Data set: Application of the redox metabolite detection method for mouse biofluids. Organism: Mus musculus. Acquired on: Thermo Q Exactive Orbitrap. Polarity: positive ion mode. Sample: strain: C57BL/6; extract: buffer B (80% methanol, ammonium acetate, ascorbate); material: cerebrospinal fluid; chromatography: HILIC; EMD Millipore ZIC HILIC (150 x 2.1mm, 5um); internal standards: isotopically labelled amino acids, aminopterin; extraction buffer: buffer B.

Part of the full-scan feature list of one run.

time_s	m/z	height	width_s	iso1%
221	113.066	7.0e4	15	-
221	120.068	4.5e4	14	-
221	101.060	3.3e4	33	-
222	185.081	4.1e4	21	-
222	173.092	3.9e4	21	-
222	245.076	2.7e4	18	-
224	246.961	6.3e4	17	-
224	211.169	2.9e4	39	-
225	109.076	1.0e5	18	-
225	113.074	9.2e4	15	-
225	219.097	8.1e4	27	-
225	226.071	5.1e4	35	-
225	197.128	4.5e4	15	-
225	283.092	4.1e4	17	-
225	335.108	3.7e4	15	-
225	241.081	3.7e4	9	-
225	412.108	3.6e4	20	-
225	113.076	3.6e4	14	-
225	759.219	3.4e4	12	-
225	426.209	3.3e4	109	-
225	125.107	3.1e4	39	-
225	256.175	2.5e4	27	-
225	178.131	2.5e4	27	-
227	440.139	9.9e4	14	-
227	281.185	5.6e4	88	-
227	117.102	5.5e4	282	-
227	287.056	4.7e4	12	-
227	150.055	4.3e4	15	-
227	232.169	3.9e4	142	-
227	158.190	3.2e4	14	-
227	846.751	2.8e4	77	-
228	113.068	9.8e4	9	-
228	113.067	8.6e4	18	-
228	444.308	4.0e4	57	-
228	253.179	3.7e4	14	-
228	477.397	3.6e4	80	-
228	169.122	3.4e4	20	-
228	411.178	3.2e4	30	-
228	118.050	3.1e4	14	-
230	168.065	8.6e4	18	-
230	879.818	6.3e4	83	-
230	493.408	5.7e4	119	-
230	766.689	3.5e4	84	-
230	337.143	3.5e4	92	-
230	863.786	3.3e4	44	-
230	113.103	3.2e4	11	-
230	183.149	3.0e4	20	-
230	122.060	2.8e4	14	-
230	140.107	2.3e4	14	-
231	266.024	9.6e4	15	-
231	303.082	7.5e4	17	-
231	435.300	6.9e4	140	-
231	933.863	4.1e4	115	-
231	795.724	3.6e4	104	-
231	410.186	3.4e4	26	-
231	752.512	3.3e4	38	-
231	305.171	3.3e4	24	-
231	160.181	3.1e4	17	-
231	319.113	2.9e4	32	-
231	811.755	2.9e4	21	-
231	118.086	2.8e4	38	-
231	780.705	2.6e4	14	-
231	96.064	2.4e4	12	-
233	262.092	5.6e4	60	-
233	333.045	4.3e4	14	-
233	156.077	3.7e4	14	-
233	535.264	3.1e4	36	-
233	378.102	3.0e4	12	-
234	350.071	5.1e4	18	-
234	768.704	4.2e4	112	-
234	782.721	3.6e4	15	-
234	866.811	3.2e4	23	-
234	853.800	3.2e4	35	-
234	212.103	2.9e4	15	-
234	444.404	2.2e4	24	-
236	834.752	5.0e4	125	53
236	252.123	4.0e4	54	-
236	212.164	2.2e4	14	-
237	174.076	4.8e4	29	-
239	232.154	5.5e4	20	-
239	186.076	4.4e4	44	-
239	821.740	3.3e4	50	-
239	296.035	3.3e4	14	-
239	682.596	3.3e4	51	-
239	215.066	3.1e4	21	-
239	346.310	3.0e4	24	-
239	225.196	2.8e4	39	-
240	290.948	4.0e4	17	-
240	124.039	3.8e4	139	-
240	740.674	3.6e4	51	-
240	278.024	3.4e4	18	-
240	240.078	2.3e4	12	-
242	164.956	4.3e4	23	-
243	308.097	3.2e4	15	-
243	253.179	3.0e4	21	-
243	172.141	2.9e4	23	-
243	289.066	2.8e4	14	-
243	182.165	2.7e4	75	-
243	116.071	2.4e4	21	-
245	877.803	9.4e4	178	-
